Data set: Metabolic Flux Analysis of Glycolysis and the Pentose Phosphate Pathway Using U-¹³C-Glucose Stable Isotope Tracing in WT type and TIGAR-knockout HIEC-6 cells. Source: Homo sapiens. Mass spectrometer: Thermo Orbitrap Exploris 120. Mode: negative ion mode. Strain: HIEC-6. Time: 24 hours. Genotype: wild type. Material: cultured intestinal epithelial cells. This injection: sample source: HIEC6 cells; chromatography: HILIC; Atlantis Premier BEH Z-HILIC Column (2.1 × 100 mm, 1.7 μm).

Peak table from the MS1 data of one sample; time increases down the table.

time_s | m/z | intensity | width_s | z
250 | 714.9974 | 9.3e5 | 2 | -
250 | 607.1673 | 7.4e5 | 3 | -
250 | 657.9998 | 6.4e5 | 10 | -
250 | 191.9838 | 3.9e5 | 2 | -
251 | 891.0249 | 1.3e6 | 4 | -
251 | 388.0213 | 6.4e5 | 3 | -
251 | 551.0602 | 1.4e6 | 5 | -
251 | 932.5279 | 5.6e5 | 5 | -
251 | 447.0346 | 4.3e5 | 1 | -
251 | 200.9727 | 4.2e5 | 4 | -
252 | 574.9935 | 1.9e6 | 15 | -
252 | 783.0256 | 3.3e5 | 2 | -
252 | 1043.5514 | 9.1e5 | 1 | -
252 | 551.0681 | 4.9e5 | 2 | -
252 | 140.9990 | 4.1e5 | 5 | -
252 | 305.0348 | 1.4e6 | 4 | -
252 | 633.0620 | 9.6e5 | 2 | -
252 | 114.9493 | 6.8e5 | 6 | -
252 | 96.7570 | 4.8e5 | 2 | -
252 | 82.0035 | 4.3e5 | 3 | -
253 | 649.0093 | 1.0e6 | 18 | -
253 | 223.0272 | 8.0e5 | 2 | -
253 | 529.0697 | 5.2e5 | 5 | -
253 | 492.9903 | 1.1e6 | 9 | -
253 | 977.5863 | 2.7e5 | 2 | -
253 | 117.2580 | 3.8e5 | 3 | -
253 | 509.0216 | 1.1e6 | 11 | -
254 | 611.0722 | 4.7e5 | 4 | -
254 | 862.5056 | 4.1e5 | 4 | -
254 | 823.0077 | 4.0e5 | 4 | -
254 | 567.0062 | 7.8e5 | 13 | -
254 | 646.9884 | 3.8e5 | 5 | -
254 | 775.0786 | 3.8e5 | 2 | -
254 | 328.9844 | 3.7e5 | 5 | -
254 | 895.0184 | 2.7e5 | 10 | -
254 | 119.0543 | 3.6e5 | 5 | -
254 | 944.0069 | 6.8e5 | 8 | -
254 | 283.0285 | 4.6e5 | 2 | -
254 | 447.0348 | 4.0e5 | 4 | -
254 | 143.0235 | 3.7e5 | 4 | -
254 | 76.2561 | 3.2e5 | 2 | -
254 | 96.7571 | 3.1e5 | 3 | -
255 | 986.0116 | 1.0e6 | 11 | -
255 | 305.0114 | 1.0e6 | 2 | -
255 | 727.9921 | 6.3e5 | 11 | -
255 | 469.0071 | 6.1e5 | 4 | -
255 | 1026.5113 | 5.0e5 | 3 | -
255 | 482.9796 | 4.7e5 | 13 | -
255 | 318.9745 | 3.2e5 | 3 | -
255 | 552.0215 | 3.1e5 | 4 | -
255 | 305.0389 | 3.8e5 | 2 | -
255 | 218.9583 | 3.1e5 | 15 | -
256 | 726.9940 | 5.7e5 | 3 | -
256 | 850.0228 | 3.2e5 | 4 | -
256 | 645.9888 | 1.1e6 | 8 | -
256 | 99.0063 | 5.0e5 | 1 | -
256 | 809.9956 | 4.7e5 | 7 | -
256 | 319.0947 | 4.5e5 | 7 | -
256 | 480.9850 | 2.2e6 | 10 | -
256 | 427.0187 | 7.1e5 | 13 | -
256 | 1026.0096 | 6.9e5 | 7 | -
256 | 485.0034 | 5.5e5 | 5 | -
256 | 607.1746 | 2.4e5 | 2 | -
256 | 203.0866 | 2.0e6 | 7 | -
256 | 563.9857 | 1.4e6 | 11 | 1
256 | 562.9879 | 9.5e5 | 9 | -
256 | 862.0042 | 7.7e5 | 7 | -
256 | 985.5099 | 5.5e5 | 1 | -
256 | 1002.0029 | 4.7e5 | 2 | -
256 | 996.9897 | 3.9e5 | 3 | -
256 | 808.9972 | 3.4e5 | 3 | -
256 | 945.0102 | 3.2e5 | 2 | -
257 | 410.9872 | 1.1e6 | 13 | -
257 | 780.0009 | 4.9e5 | 6 | -
257 | 974.0298 | 3.1e5 | 2 | -
257 | 164.0387 | 2.1e6 | 1 | -
257 | 141.0141 | 1.2e6 | 3 | -
257 | 398.9820 | 8.3e5 | 18 | -
257 | 191.9838 | 5.2e5 | 4 | -
257 | 873.9848 | 4.0e5 | 7 | -
257 | 112.9225 | 2.6e5 | 6 | -
257 | 141.0350 | 3.1e5 | 2 | -
257 | 317.9767 | 1.8e6 | 16 | 1
257 | 305.0114 | 5.6e5 | 2 | -
257 | 955.9877 | 5.4e5 | 5 | -
257 | 914.9865 | 5.4e5 | 2 | -
257 | 402.9998 | 3.0e5 | 5 | -
257 | 997.4904 | 2.1e5 | 4 | -
258 | 400.9768 | 4.3e5 | 8 | -
258 | 1008.9696 | 4.7e5 | 7 | -
258 | 305.0789 | 4.5e5 | 10 | -
258 | 211.0758 | 3.5e5 | 4 | -
258 | 170.0435 | 2.0e5 | 5 | -
258 | 74.0247 | 6.0e5 | 2 | -
259 | 423.1119 | 9.9e5 | 3 | 1
259 | 400.9837 | 2.9e5 | 5 | -
259 | 732.0160 | 2.2e5 | 6 | -
259 | 810.9955 | 2.1e5 | 4 | -
259 | 483.1332 | 2.0e5 | 3 | -
259 | 926.9667 | 5.1e5 | 10 | -
259 | 505.1150 | 2.1e5 | 2 | -
259 | 874.4859 | 2.4e5 | 6 | -
259 | 792.4834 | 2.3e5 | 4 | -
259 | 116.9725 | 1.2e6 | 4 | -
259 | 832.9832 | 4.9e5 | 6 | -
259 | 247.0451 | 4.8e5 | 8 | -
259 | 351.0666 | 3.1e5 | 7 | -
259 | 967.9677 | 2.2e5 | 8 | 2
259 | 116.0717 | 2.2e5 | 7 | -
259 | 751.9536 | 2.0e5 | 11 | -
260 | 200.0540 | 2.0e6 | 9 | -
260 | 633.0693 | 2.0e5 | 1 | -
260 | 328.0449 | 7.5e5 | 8 | -
260 | 750.9800 | 3.7e5 | 6 | 2
260 | 200.0539 | 1.5e6 | 1 | -
260 | 74.0247 | 5.5e5 | 3 | -
260 | 248.0375 | 3.0e5 | 8 | -
260 | 833.4851 | 2.7e5 | 3 | -
260 | 709.9785 | 2.3e5 | 7 | -
260 | 316.9788 | 6.7e5 | 17 | -
260 | 791.9817 | 6.4e5 | 4 | -
261 | 493.0544 | 4.2e5 | 5 | -
261 | 739.0632 | 3.6e5 | 5 | -
261 | 575.0574 | 3.1e5 | 6 | -
261 | 411.0513 | 2.0e5 | 7 | -
261 | 902.0661 | 6.9e5 | 6 | 1
261 | 762.0215 | 2.1e5 | 4 | -
262 | 410.0479 | 1.3e6 | 8 | -
262 | 984.0689 | 4.1e5 | 4 | -
262 | 492.0510 | 1.9e6 | 7 | -
262 | 656.0571 | 1.5e6 | 6 | 1
262 | 195.0614 | 2.4e5 | 2 | -
262 | 574.0540 | 1.8e6 | 7 | -
262 | 738.0601 | 1.4e6 | 7 | -
262 | 820.0633 | 1.1e6 | 7 | 1
262 | 223.0280 | 4.8e5 | 3 | -
262 | 236.9712 | 1.5e6 | 8 | -
263 | 100.0404 | 5.3e5 | 7 | -
263 | 225.0243 | 2.9e5 | 3 | -
263 | 143.9914 | 4.4e5 | 8 | -
263 | 844.9637 | 3.4e5 | 7 | -
263 | 833.9571 | 2.3e5 | 11 | -
263 | 119.0170 | 6.3e5 | 4 | -
263 | 168.9893 | 4.9e5 | 13 | -
263 | 85.0043 | 3.2e5 | 9 | -
264 | 191.9838 | 6.5e5 | 6 | -
264 | 249.0163 | 3.1e5 | 11 | -
264 | 190.9860 | 2.5e5 | 9 | -
264 | 803.9623 | 2.1e5 | 4 | -
264 | 116.9725 | 8.2e5 | 3 | -
265 | 236.9712 | 1.6e6 | 5 | -
265 | 116.9286 | 1.3e6 | 6 | -
266 | 167.0657 | 2.2e5 | 7 | -
266 | 191.9838 | 6.0e5 | 3 | 1
266 | 238.9688 | 2.6e5 | 12 | -
267 | 335.1477 | 2.4e5 | 6 | -
267 | 223.0278 | 5.9e5 | 3 | -
267 | 154.0621 | 5.8e5 | 1 | -
267 | 208.1190 | 3.6e5 | 5 | -
267 | 128.0353 | 3.3e5 | 6 | -
267 | 305.0745 | 2.9e5 | 2 | -
267 | 730.0495 | 2.8e5 | 2 | 1
267 | 836.0133 | 2.1e5 | 2 | 1
267 | 320.0340 | 9.0e5 | 2 | 1
267 | 402.0370 | 7.7e5 | 2 | 1
267 | 484.0401 | 6.4e5 | 2 | 1
267 | 566.0432 | 4.8e5 | 2 | 1
267 | 648.0462 | 4.5e5 | 2 | 1
267 | 754.0105 | 3.4e5 | 2 | -
267 | 672.0074 | 2.7e5 | 2 | -
268 | 106.9808 | 9.8e5 | 1 | -
268 | 221.0307 | 9.1e5 | 3 | 1
268 | 238.0309 | 5.2e5 | 2 | -
268 | 290.0882 | 3.9e5 | 4 | 1
268 | 179.0561 | 2.4e5 | 3 | -
268 | 215.0649 | 2.0e6 | 2 | 1
268 | 119.0170 | 1.2e6 | 5 | -
268 | 261.0526 | 1.2e6 | 2 | 1
268 | 195.0509 | 4.4e5 | 1 | -
268 | 185.0543 | 3.4e5 | 1 | -
268 | 159.0023 | 3.3e5 | 2 | -
268 | 83.0251 | 3.0e5 | 11 | -
268 | 249.9867 | 2.8e5 | 2 | -
268 | 208.9740 | 2.1e5 | 2 | -
268 | 88.0404 | 1.1e6 | 3 | -
268 | 109.0407 | 6.4e5 | 1 | -
268 | 196.9943 | 5.9e5 | 2 | -
268 | 250.9846 | 3.6e5 | 2 | -
268 | 178.9837 | 3.5e5 | 2 | -
268 | 203.0285 | 3.1e5 | 4 | -
268 | 417.0480 | 2.8e5 | 2 | -
268 | 663.0575 | 2.6e5 | 2 | -
268 | 581.0542 | 2.3e5 | 2 | -
268 | 335.0450 | 2.2e5 | 2 | -
268 | 170.0435 | 2.1e5 | 2 | -
268 | 265.9954 | 2.1e5 | 2 | -
269 | 154.9474 | 8.8e5 | 2 | -
269 | 172.9579 | 5.0e5 | 2 | -
269 | 259.0911 | 4.4e5 | 3 | -
269 | 256.0914 | 3.8e5 | 2 | -
269 | 189.9656 | 3.8e5 | 2 | -
269 | 251.0761 | 3.7e5 | 1 | -
269 | 417.0921 | 3.4e5 | 2 | 1
269 | 350.1003 | 2.1e5 | 2 | -
269 | 332.0899 | 1.7e6 | 1 | 1
269 | 335.0895 | 1.3e6 | 2 | 1
269 | 195.0510 | 7.5e5 | 2 | -
269 | 257.0755 | 4.4e5 | 2 | -
269 | 188.9839 | 4.0e5 | 2 | -
269 | 406.0820 | 2.1e5 | 1 | -
269 | 260.0855 | 2.0e5 | 1 | -
269 | 428.0638 | 2.0e5 | 2 | -
269 | 245.0432 | 1.5e6 | 2 | -
269 | 251.0633 | 1.4e6 | 2 | -
269 | 487.1780 | 4.5e5 | 1 | -
269 | 248.0533 | 4.0e5 | 2 | -
269 | 295.1024 | 3.9e5 | 4 | -
269 | 585.1455 | 2.9e5 | 2 | -
269 | 277.0114 | 2.2e5 | 2 | -
269 | 488.0852 | 2.1e5 | 1 | -
269 | 106.9808 | 2.1e6 | 2 | -
269 | 84.0454 | 9.4e5 | 1 | -
269 | 82.9541 | 5.0e5 | 1 | -
269 | 275.0319 | 4.6e5 | 2 | -
269 | 98.9490 | 4.3e5 | 4 | -
269 | 251.0052 | 3.9e5 | 1 | -
269 | 205.0175 | 3.4e5 | 2 | -
269 | 503.1421 | 3.1e5 | 2 | -
269 | 258.9871 | 2.8e5 | 2 | -
270 | 421.1374 | 1.3e6 | 2 | 1
270 | 237.0914 | 4.5e5 | 11 | -
270 | 79.9574 | 2.7e5 | 2 | -
270 | 753.1976 | 2.5e5 | 3 | -
270 | 78.2786 | 2.0e5 | 1 | -
270 | 589.1885 | 6.0e5 | 2 | 1
270 | 839.2448 | 2.1e5 | 2 | -
270 | 395.1160 | 1.6e6 | 3 | 1
270 | 201.0710 | 1.3e6 | 5 | -
270 | 347.0505 | 7.9e5 | 2 | -
270 | 348.0485 | 6.7e5 | 3 | -
270 | 82.0298 | 5.0e5 | 2 | -
270 | 330.0243 | 5.0e5 | 2 | -
270 | 99.9496 | 4.8e5 | 2 | -
270 | 99.0564 | 4.2e5 | 2 | -
270 | 757.2397 | 4.2e5 | 2 | -
270 | 132.9235 | 2.7e5 | 2 | -
270 | 925.2912 | 2.3e5 | 2 | -
270 | 200.9973 | 2.3e5 | 1 | -
270 | 137.0356 | 2.3e5 | 6 | -
270 | 539.1227 | 2.1e5 | 2 | -
270 | 101.0720 | 1.8e6 | 3 | 1
270 | 115.9207 | 1.4e6 | 2 | -
270 | 182.9867 | 1.3e6 | 2 | -
270 | 731.2181 | 9.1e5 | 3 | 1
270 | 494.1171 | 6.0e5 | 2 | 1
270 | 101.9338 | 3.1e5 | 2 | -
270 | 164.9762 | 2.9e5 | 2 | -
270 | 253.9875 | 2.3e5 | 1 | -
270 | 661.1708 | 2.3e5 | 2 | -
271 | 203.0866 | 2.1e6 | 4 | -
271 | 649.2151 | 2.0e6 | 2 | 1
271 | 146.0589 | 1.6e6 | 3 | 1
271 | 244.9739 | 1.3e6 | 4 | 1
271 | 817.2662 | 1.1e6 | 2 | 1
271 | 262.0005 | 5.9e5 | 4 | -
271 | 493.1196 | 5.3e5 | 2 | -
271 | 985.3164 | 5.2e5 | 2 | 1
271 | 899.2691 | 4.7e5 | 2 | 1
271 | 349.0460 | 4.5e5 | 2 | -
271 | 329.0870 | 3.2e5 | 4 | -
271 | 78.2786 | 2.1e5 | 2 | -
271 | 86.0247 | 2.0e5 | 3 | -
271 | 646.1735 | 2.0e5 | 3 | -
271 | 147.0661 | 1.5e6 | 3 | -
271 | 160.9355 | 1.3e6 | 7 | -
271 | 125.0357 | 9.5e5 | 3 | -
271 | 110.0441 | 4.4e5 | 3 | -
271 | 671.1941 | 2.8e5 | 3 | -
271 | 120.0316 | 2.7e5 | 17 | -
271 | 417.0981 | 2.3e5 | 4 | -
271 | 357.0768 | 2.1e5 | 4 | -
271 | 107.0251 | 2.0e5 | 2 | -
271 | 314.1102 | 1.6e6 | 4 | -
271 | 563.1671 | 1.5e6 | 3 | 1
271 | 243.9761 | 1.3e6 | 4 | 1
271 | 335.0951 | 4.0e5 | 3 | -
271 | 199.9863 | 2.6e5 | 4 | -
271 | 981.2722 | 2.4e5 | 2 | 1
271 | 313.0974 | 2.2e5 | 4 | -
271 | 895.2241 | 2.0e5 | 3 | -
272 | 645.1700 | 7.1e5 | 3 | -
272 | 813.2212 | 3.9e5 | 3 | 1
272 | 98.0247 | 2.4e5 | 4 | -
272 | 167.0438 | 2.0e6 | 3 | 1
272 | 477.1190 | 8.1e5 | 4 | 1
272 | 499.2183 | 7.6e5 | 5 | 1
272 | 559.1222 | 5.7e5 | 4 | -
272 | 727.1732 | 4.8e5 | 4 | 1
272 | 809.1765 | 2.9e5 | 3 | -
272 | 667.1510 | 2.0e5 | 4 | -
272 | 160.9360 | 9.3e5 | 1 | -
272 | 309.0681 | 5.0e5 | 5 | -
272 | 249.0469 | 4.8e5 | 6 | -
272 | 499.1011 | 3.7e5 | 2 | -
272 | 203.0205 | 8.8e5 | 6 | -
272 | 413.0530 | 6.0e5 | 4 | 1
272 | 391.0710 | 5.3e5 | 3 | -
272 | 261.0026 | 3.5e5 | 5 | -
272 | 257.0755 | 2.2e5 | 2 | -
273 | 473.0740 | 4.7e5 | 4 | 1
273 | 641.1252 | 4.2e5 | 3 | -
273 | 723.1279 | 3.1e5 | 2 | -
273 | 581.1040 | 2.9e5 | 3 | -
273 | 555.0771 | 3.9e5 | 3 | -
273 | 331.0500 | 3.9e5 | 3 | -
273 | 577.0591 | 3.5e5 | 3 | -
273 | 719.0835 | 2.6e5 | 3 | -
273 | 495.0561 | 4.0e5 | 3 | 1
273 | 637.0803 | 3.3e5 | 3 | -
273 | 117.9287 | 1.0e6 | 5 | -
273 | 743.0446 | 2.1e5 | 3 | 1
274 | 118.0510 | 1.2e6 | 2 | -
274 | 232.9247 | 2.3e5 | 3 | -
274 | 272.8832 | 7.5e5 | 2 | -
274 | 738.9997 | 2.3e5 | 3 | 1
274 | 178.9837 | 2.1e5 | 2 | -
274 | 221.0307 | 2.0e5 | 4 | -
274 | 195.9058 | 8.8e5 | 2 | 1
274 | 469.0292 | 8.3e5 | 3 | 1
274 | 159.9392 | 7.0e5 | 6 | -
274 | 191.9838 | 6.0e5 | 8 | -
274 | 551.0323 | 5.9e5 | 4 | 1
274 | 314.9302 | 4.1e5 | 2 | 1
274 | 656.9965 | 3.6e5 | 3 | 1
274 | 192.9114 | 3.1e5 | 2 | -
274 | 176.8953 | 2.6e5 | 2 | -
274 | 298.1297 | 2.3e5 | 7 | -
274 | 146.9660 | 2.0e5 | 2 | -
275 | 387.0261 | 1.6e6 | 4 | -
275 | 117.9287 | 1.5e6 | 2 | -
275 | 236.9528 | 9.3e5 | 2 | 1
275 | 154.9474 | 8.0e5 | 4 | -
275 | 114.9341 | 6.3e5 | 2 | -
275 | 317.9768 | 5.3e5 | 7 | -
275 | 170.0572 | 4.7e5 | 2 | -
275 | 173.0931 | 4.4e5 | 2 | -
275 | 196.9943 | 4.1e5 | 4 | -
275 | 480.9851 | 3.5e5 | 4 | -
275 | 398.9820 | 2.8e5 | 5 | -
275 | 715.0385 | 2.1e5 | 2 | 1
275 | 223.0200 | 1.5e6 | 7 | 1
275 | 481.9828 | 7.1e5 | 4 | 1
275 | 172.9579 | 4.8e5 | 4 | -
275 | 633.0354 | 4.0e5 | 4 | 1
275 | 574.9935 | 2.9e5 | 3 | 1
275 | 203.0285 | 2.4e5 | 4 | -
275 | 410.9872 | 2.5e5 | 3 | -
275 | 399.9796 | 4.5e5 | 6 | -
275 | 316.9789 | 2.2e5 | 5 | -
276 | 128.0353 | 1.4e6 | 3 | -
276 | 109.0408 | 7.5e5 | 2 | -
276 | 271.0009 | 6.4e5 | 17 | -
276 | 131.0463 | 4.1e5 | 1 | -
276 | 160.9356 | 1.2e6 | 4 | -
276 | 173.0931 | 1.1e6 | 2 | 1
276 | 195.0510 | 8.8e5 | 2 | 1
276 | 142.0203 | 8.0e5 | 5 | -
276 | 104.0353 | 7.2e5 | 1 | -
276 | 135.0299 | 4.1e5 | 5 | -
276 | 481.0081 | 4.0e5 | 3 | -
276 | 113.0357 | 3.3e5 | 2 | -
276 | 253.1445 | 2.7e5 | 3 | -
276 | 170.0572 | 1.7e6 | 3 | -
276 | 89.0244 | 9.2e5 | 3 | -
276 | 119.0170 | 4.4e5 | 6 | -
276 | 563.0111 | 2.8e5 | 4 | 1
276 | 114.9493 | 6.6e5 | 7 | -
276 | 402.1646 | 6.6e5 | 2 | 1
276 | 223.0283 | 6.4e5 | 52 | -
276 | 92.0345 | 5.4e5 | 7 | -
276 | 171.0064 | 5.3e5 | 2 | -
276 | 139.0434 | 4.3e5 | 6 | -
276 | 216.0990 | 3.9e5 | 3 | -
276 | 259.0911 | 2.8e5 | 2 | -
276 | 356.0399 | 2.2e5 | 2 | -
277 | 152.9958 | 6.9e5 | 3 | -
277 | 164.0387 | 6.6e5 | 3 | -
277 | 78.9590 | 4.6e5 | 3 | -
277 | 737.2258 | 3.8e5 | 2 | 1
277 | 562.1259 | 3.5e5 | 3 | 1
277 | 401.1298 | 3.3e5 | 3 | -
277 | 819.2289 | 2.5e5 | 2 | 1
277 | 405.1747 | 2.3e5 | 2 | -
277 | 295.1025 | 2.2e5 | 2 | -
277 | 658.2324 | 2.2e5 | 2 | -
277 | 156.0059 | 2.1e5 | 3 | -
277 | 398.1197 | 1.1e6 | 3 | 1
277 | 201.0711 | 1.1e6 | 2 | -
277 | 299.0972 | 9.5e5 | 2 | 1
277 | 573.2196 | 4.7e5 | 2 | 1
